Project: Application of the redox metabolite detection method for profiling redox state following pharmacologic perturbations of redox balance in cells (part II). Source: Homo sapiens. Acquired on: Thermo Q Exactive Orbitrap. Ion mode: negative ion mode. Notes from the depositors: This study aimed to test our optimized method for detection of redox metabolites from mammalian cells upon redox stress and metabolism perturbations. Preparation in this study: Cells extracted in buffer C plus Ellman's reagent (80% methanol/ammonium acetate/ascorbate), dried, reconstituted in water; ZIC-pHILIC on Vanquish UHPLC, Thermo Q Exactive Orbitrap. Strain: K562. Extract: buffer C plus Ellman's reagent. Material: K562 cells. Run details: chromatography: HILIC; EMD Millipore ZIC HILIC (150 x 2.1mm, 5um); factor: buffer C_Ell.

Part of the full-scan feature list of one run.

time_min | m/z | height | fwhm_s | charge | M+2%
3.17 | 88.264 | 8.0e4 | 13 | - | -
3.17 | 533.992 | 7.3e4 | 11 | - | -
3.17 | 92.022 | 6.6e4 | 13 | - | -
3.17 | 253.145 | 6.2e4 | 9 | - | -
3.19 | 375.032 | 8.3e5 | 16 | 1 | 6
3.19 | 685.205 | 6.4e5 | 43 | - | -
3.21 | 729.091 | 3.4e5 | 11 | 1 | -
3.21 | 127.030 | 3.2e5 | 9 | - | -
3.21 | 342.599 | 3.1e5 | 38 | - | -
3.21 | 378.989 | 1.9e5 | 15 | - | -
3.21 | 323.908 | 1.8e5 | 13 | - | -
3.21 | 449.970 | 1.3e5 | 23 | - | -
3.21 | 199.983 | 1.2e5 | 13 | - | -
3.21 | 320.102 | 9.1e4 | 10 | - | -
3.21 | 752.168 | 8.3e4 | 9 | - | -
3.21 | 201.113 | 8.0e4 | 34 | - | -
3.21 | 492.966 | 7.6e4 | 9 | - | -
3.21 | 107.934 | 7.3e4 | 15 | - | -
3.21 | 78.011 | 6.4e4 | 30 | - | -
3.21 | 79.957 | 6.3e4 | 13 | - | -
3.21 | 564.138 | 6.1e4 | 15 | - | -
3.24 | 126.968 | 7.8e5 | 11 | - | -
3.24 | 686.208 | 2.3e5 | 47 | 1 | -
3.24 | 189.068 | 2.3e5 | 28 | - | -
3.24 | 165.993 | 1.2e5 | 63 | - | -
3.24 | 166.985 | 8.6e4 | 24 | - | -
3.24 | 458.876 | 8.2e4 | 15 | - | -
3.24 | 307.989 | 6.2e4 | 11 | - | -
3.28 | 322.908 | 9.2e5 | 36 | - | -
3.28 | 176.039 | 8.3e5 | 15 | - | -
3.28 | 392.986 | 4.2e5 | 18 | - | -
3.28 | 290.979 | 2.2e5 | 18 | - | -
3.28 | 462.900 | 2.0e5 | 22 | 1 | -
3.28 | 480.891 | 1.9e5 | 18 | 1 | -
3.28 | 480.996 | 6.2e4 | 17 | - | -
3.32 | 342.097 | 8.6e5 | 32 | - | -
3.32 | 152.971 | 7.1e5 | 22 | - | -
3.32 | 151.964 | 4.9e5 | 32 | - | -
3.32 | 144.067 | 2.8e5 | 17 | - | -
3.32 | 168.966 | 2.7e5 | 19 | - | -
3.32 | 242.013 | 2.0e5 | 11 | - | -
3.32 | 575.093 | 2.0e5 | 14 | - | -
3.32 | 85.030 | 1.6e5 | 73 | - | -
3.32 | 490.883 | 1.3e5 | 31 | - | -
3.32 | 101.024 | 1.2e5 | 50 | - | -
3.32 | 383.966 | 1.2e5 | 16 | - | -
3.32 | 99.009 | 9.7e4 | 52 | - | -
3.32 | 404.166 | 9.5e4 | 26 | - | -
3.32 | 287.998 | 6.0e4 | 4 | - | -
3.34 | 267.124 | 2.0e5 | 28 | - | -
3.34 | 373.085 | 1.1e5 | 18 | - | -
3.35 | 81.046 | 7.9e5 | 56 | - | -
3.35 | 216.933 | 2.7e5 | 24 | - | -
3.35 | 123.999 | 1.5e5 | 11 | - | -
3.35 | 363.109 | 1.4e5 | 18 | - | -
3.35 | 149.000 | 1.3e5 | 13 | - | -
3.35 | 191.020 | 1.2e5 | 17 | - | -
3.35 | 228.205 | 8.7e4 | 15 | - | -
3.35 | 393.990 | 8.4e4 | 14 | - | -
3.35 | 277.119 | 8.2e4 | 19 | - | -
3.35 | 493.997 | 7.0e4 | 9 | - | -
3.39 | 260.923 | 5.2e5 | 21 | - | -
3.39 | 150.986 | 5.2e5 | 17 | - | -
3.39 | 167.989 | 5.0e5 | 15 | - | -
3.39 | 204.981 | 2.8e5 | 11 | - | -
3.39 | 117.019 | 2.2e5 | 17 | - | -
3.39 | 211.061 | 1.9e5 | 11 | - | -
3.39 | 558.836 | 1.6e5 | 22 | - | -
3.39 | 185.112 | 1.4e5 | 9 | - | -
3.39 | 230.138 | 1.1e5 | 9 | - | -
3.39 | 97.983 | 9.8e4 | 15 | - | -
3.39 | 202.963 | 9.8e4 | 9 | - | -
3.39 | 169.124 | 8.3e4 | 15 | - | -
3.39 | 235.134 | 7.8e4 | 6 | - | -
3.39 | 283.256 | 7.4e4 | 6 | - | -
3.39 | 257.030 | 7.2e4 | 9 | - | -
3.39 | 343.095 | 6.4e4 | 15 | - | -
3.39 | 595.207 | 6.2e4 | 15 | - | -
3.42 | 351.103 | 1.1e6 | 31 | 1 | -
3.42 | 124.991 | 1.1e6 | 11 | - | -
3.42 | 398.952 | 7.8e5 | 25 | 1 | 41
3.42 | 396.999 | 4.5e5 | 29 | 1 | -
3.42 | 89.024 | 3.6e5 | 84 | - | -
3.42 | 307.961 | 3.0e5 | 17 | - | -
3.42 | 200.966 | 2.7e5 | 21 | - | -
3.42 | 180.996 | 1.8e5 | 67 | - | -
3.42 | 71.014 | 1.4e5 | 11 | - | -
3.42 | 465.901 | 1.2e5 | 10 | - | -
3.42 | 270.008 | 1.2e5 | 14 | - | -
3.42 | 223.980 | 1.0e5 | 4 | - | -
3.42 | 232.119 | 9.8e4 | 17 | - | -
3.42 | 329.094 | 9.2e4 | 6 | - | -
3.42 | 354.963 | 8.6e4 | 4 | - | -
3.42 | 592.753 | 7.4e4 | 13 | - | -
3.42 | 238.108 | 6.8e4 | 6 | - | -
3.42 | 249.150 | 6.1e4 | 9 | - | -
3.44 | 672.911 | 7.0e4 | 15 | - | -
3.46 | 552.935 | 3.8e5 | 7 | - | -
3.46 | 118.005 | 2.8e5 | 37 | - | -
3.46 | 133.042 | 2.7e5 | 11 | - | -
